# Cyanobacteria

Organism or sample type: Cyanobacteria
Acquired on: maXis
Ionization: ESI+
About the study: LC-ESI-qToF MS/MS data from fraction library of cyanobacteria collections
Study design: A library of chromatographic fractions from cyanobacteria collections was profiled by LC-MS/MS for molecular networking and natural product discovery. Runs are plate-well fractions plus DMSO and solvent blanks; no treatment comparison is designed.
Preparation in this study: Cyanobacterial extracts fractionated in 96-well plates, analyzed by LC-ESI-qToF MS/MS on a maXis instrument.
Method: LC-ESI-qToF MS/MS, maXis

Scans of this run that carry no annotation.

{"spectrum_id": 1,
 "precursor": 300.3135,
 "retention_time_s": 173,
 "data": {"209.1064": 100,"211.0616": 86,"298.1255": 82,"223.1291": 78,"140.1434": 70,"108.0822": 65,"263.7313": 65,"239.2356": 63,"187.7852": 62,"193.0502": 62,"210.0562": 62,"207.0937": 60,"285.1263": 60,"229.0894": 59,"119.0124": 57,"198.1134": 57,"199.0417": 57,"209.1475": 57,"81.0108": 56,"137.0964": 56,"223.1001": 56,"162.9794": 55,"191.0587": 54,"213.0536": 54,"239.0694": 54,"123.0743": 53,"129.0677": 53,"137.1290": 53,"220.9314": 53,"221.0717": 53,"232.9601": 53,"254.0917": 52,"257.0701": 52,"279.0057": 52,"270.0818": 51,"289.0923": 51}}

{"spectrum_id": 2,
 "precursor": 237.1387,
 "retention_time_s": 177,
 "data": {"219.0950": 100,"235.1271": 56,"175.1131": 54,"181.0948": 52,"220.0986": 50,"205.0823": 43,"141.0629": 42,"227.1169": 41,"163.1118": 39,"215.0927": 38,"126.0373": 38,"139.0747": 37,"111.0444": 36,"119.0469": 36,"166.1288": 36,"218.0847": 36,"235.1794": 36,"145.0647": 34,"162.0614": 34,"165.0909": 34,"152.0780": 33,"177.0521": 33,"185.1023": 33,"149.0652": 32,"179.1049": 32,"195.0710": 32,"224.0988": 32,"60.9563": 31,"164.1057": 30,"166.0621": 30,"109.9585": 30,"150.9852": 30,"178.0595": 30,"108.9902": 28,"105.0697": 28,"125.0939": 28}}

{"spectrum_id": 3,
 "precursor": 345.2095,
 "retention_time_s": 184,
 "data": {"343.1870": 100,"343.1518": 86,"165.1230": 57,"217.0148": 44,"165.0865": 43,"223.1267": 43,"265.0991": 43,"327.1859": 41,"240.2276": 36,"266.1413": 36,"329.0615": 36,"275.0981": 35,"283.0761": 33,"265.1395": 32,"303.1613": 31,"222.0716": 30,"119.0839": 29,"177.1632": 29,"312.1331": 29,"231.0499": 29,"302.1398": 28,"193.0859": 28,"199.0949": 27,"207.0705": 27,"324.2286": 27,"173.0990": 27,"149.0983": 27,"272.0676": 27,"191.0997": 26,"321.3393": 26,"170.0435": 26,"264.9315": 26,"227.0166": 25,"261.0755": 25,"272.9841": 25,"288.1452": 25}}

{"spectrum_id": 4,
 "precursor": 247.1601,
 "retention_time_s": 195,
 "data": {"204.1056": 100,"203.1041": 45,"245.1121": 36,"185.1326": 28,"163.1067": 26,"237.0778": 18,"157.1143": 16,"227.0799": 16,"123.0810": 16,"134.0351": 16,"133.0621": 15,"207.1224": 14,"103.0538": 14,"107.0851": 14,"108.9925": 14,"192.0753": 14,"219.0952": 13,"82.8702": 13,"168.9787": 13,"180.1374": 13,"170.1060": 13,"205.1178": 13,"217.1286": 12,"159.0839": 12,"191.1454": 12,"119.0819": 12,"188.9790": 12,"231.1319": 12,"124.9963": 11,"185.0893": 11,"220.0685": 11}}

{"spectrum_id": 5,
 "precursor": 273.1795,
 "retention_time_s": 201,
 "data": {"273.1824": 100,"271.1868": 92,"193.1145": 59,"271.1193": 51,"233.1586": 49,"197.1487": 47,"177.0890": 45,"247.0530": 45,"93.0660": 42,"182.0525": 42,"194.1454": 42,"195.1046": 42,"202.0687": 42,"153.0615": 42,"181.0093": 41,"204.1167": 41,"99.8859": 40,"194.9100": 40,"180.0038": 39,"228.0523": 39,"236.1085": 39,"203.0999": 38,"119.0817": 37,"221.9618": 37,"169.0715": 36,"249.1472": 36,"141.0346": 36,"200.1128": 36,"217.1928": 36,"107.0828": 35,"143.9737": 35,"158.1036": 35,"220.0828": 35,"118.9341": 33,"151.0343": 33,"187.1064": 33}}

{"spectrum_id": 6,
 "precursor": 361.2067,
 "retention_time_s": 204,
 "data": {"181.1212": 100,"359.1783": 77,"359.2363": 51,"359.1431": 47,"124.9923": 46,"163.1116": 42,"153.0885": 42,"341.2022": 41,"203.1381": 40,"221.1136": 40,"191.0996": 36,"277.0140": 36,"261.1457": 36,"263.1238": 35,"165.0878": 34,"301.1372": 33,"109.0968": 33,"354.2039": 32,"248.0425": 31,"150.0990": 29,"315.2104": 28,"125.0605": 27,"168.0508": 27,"258.1942": 27,"192.0804": 27,"271.1273": 26,"238.0453": 25,"242.0634": 25,"162.9732": 25,"175.1501": 25,"217.0783": 25,"342.1405": 25,"262.0914": 24,"294.1108": 24,"303.2304": 24,"304.1635": 24}}

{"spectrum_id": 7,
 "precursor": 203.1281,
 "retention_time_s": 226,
 "data": {"163.0585": 100,"172.0624": 93,"162.9714": 73,"181.0692": 57,"180.0598": 47,"173.1234": 45,"145.0911": 44,"144.0357": 41,"124.0511": 39,"185.0932": 38,"165.0301": 36,"163.0773": 35,"164.0740": 35,"165.0720": 35,"174.0691": 35,"167.0459": 34,"142.0639": 33,"152.0510": 33,"141.0558": 32,"188.0576": 32,"120.0458": 31,"129.0290": 31,"126.9641": 30,"168.9834": 30,"161.9406": 30,"123.1138": 29,"190.0778": 28,"198.9921": 28,"131.0627": 28,"152.9555": 28,"171.0857": 28,"201.1219": 28,"111.1158": 27,"133.0320": 27,"150.9510": 27,"200.0817": 27}}

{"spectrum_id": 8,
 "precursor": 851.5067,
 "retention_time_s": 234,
 "data": {"437.1920": 100,"438.1943": 35,"439.1973": 10,"205.1588": 5,"361.1225": 5,"430.3919": 5,"315.9919": 5,"265.9529": 4,"369.2506": 4,"465.9221": 4,"221.1116": 4,"603.2635": 4,"470.2282": 4,"588.1654": 4,"193.1163": 4,"434.2365": 4,"453.1620": 4,"425.0612": 4,"535.1052": 4,"255.0822": 3,"579.2596": 3,"213.1520": 3,"547.8229": 3,"257.1462": 3,"284.7294": 3,"433.2126": 3,"452.8005": 3,"497.4579": 3,"647.7037": 3,"167.0640": 3,"322.9038": 3,"641.1050": 3,"657.0883": 3,"760.7834": 3,"804.7886": 3,"847.3578": 3}}

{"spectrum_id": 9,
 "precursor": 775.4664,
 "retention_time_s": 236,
 "data": {"437.1916": 100,"438.1935": 32,"439.1909": 14,"221.1151": 9,"453.1543": 6,"456.2362": 6,"153.0564": 5,"247.1278": 5,"345.1589": 5,"373.1694": 5,"188.0849": 5,"352.8751": 5,"365.1920": 5,"314.1791": 5,"315.1218": 5,"456.1794": 5,"503.7404": 5,"233.1631": 5,"270.1171": 5,"723.4865": 5,"735.3988": 5,"376.0008": 4,"377.2407": 4,"692.2082": 4,"224.1316": 4,"455.1665": 4,"275.1236": 4,"361.1584": 4,"440.2191": 4,"529.8001": 4,"326.1772": 4,"393.2176": 4,"366.1930": 4,"371.0078": 4,"383.1942": 4,"414.0454": 4}}

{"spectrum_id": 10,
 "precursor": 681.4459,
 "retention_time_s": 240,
 "data": {"345.1651": 100,"361.1574": 26,"359.1803": 25,"346.1701": 18,"191.1008": 10,"347.1771": 9,"437.1958": 8,"360.1841": 8,"150.1021": 7,"343.1637": 7,"298.2638": 7,"338.1664": 7,"179.0998": 7,"318.7010": 7,"344.7867": 6,"312.0454": 6,"340.3146": 6,"362.2584": 6,"374.4592": 6,"444.2314": 6,"221.1073": 6,"319.0778": 6,"385.2274": 6,"136.0449": 6,"222.1192": 6,"272.0675": 6,"302.3164": 6,"327.1887": 6,"549.9311": 6,"205.0762": 6,"339.2030": 6,"391.1646": 6,"149.0571": 5,"152.0757": 5,"206.0828": 5,"357.2036": 5}}

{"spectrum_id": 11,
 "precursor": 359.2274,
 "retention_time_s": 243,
 "data": {"136.0467": 100,"357.2004": 66,"221.1113": 59,"229.1239": 54,"121.0184": 50,"288.9193": 48,"150.0975": 43,"280.1172": 43,"279.1881": 42,"235.9070": 38,"259.1306": 38,"233.0603": 37,"209.1582": 35,"156.1851": 34,"165.1228": 34,"124.9895": 32,"149.0596": 32,"169.0976": 32,"242.1320": 32,"208.1404": 32,"321.1444": 32,"112.9975": 31,"167.0771": 31,"311.9158": 31,"150.0552": 31,"158.9624": 31,"161.0935": 31,"343.1310": 31,"168.0909": 30,"220.9414": 30,"285.1329": 30,"100.0771": 29,"171.1199": 29,"180.0681": 29,"197.1396": 29,"247.1065": 29}}

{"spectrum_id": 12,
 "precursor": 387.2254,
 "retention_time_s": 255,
 "data": {"345.1638": 100,"195.0657": 56,"305.1781": 40,"349.1066": 40,"147.0397": 39,"269.0455": 39,"314.0984": 39,"191.8102": 35,"149.0174": 35,"301.1563": 35,"329.2402": 35,"219.1714": 34,"290.9189": 34,"285.8691": 34,"159.0807": 33,"261.1547": 32,"282.9508": 32,"323.1686": 32,"145.1032": 32,"205.0830": 32,"251.1557": 31,"288.8923": 31,"336.8425": 31,"175.1047": 30,"217.0931": 30,"327.1165": 30,"219.1360": 30,"212.0928": 29,"347.0966": 29,"377.1096": 29,"295.9718": 29,"301.0682": 29,"325.1396": 29,"371.0696": 29,"191.1440": 28,"199.1173": 28}}
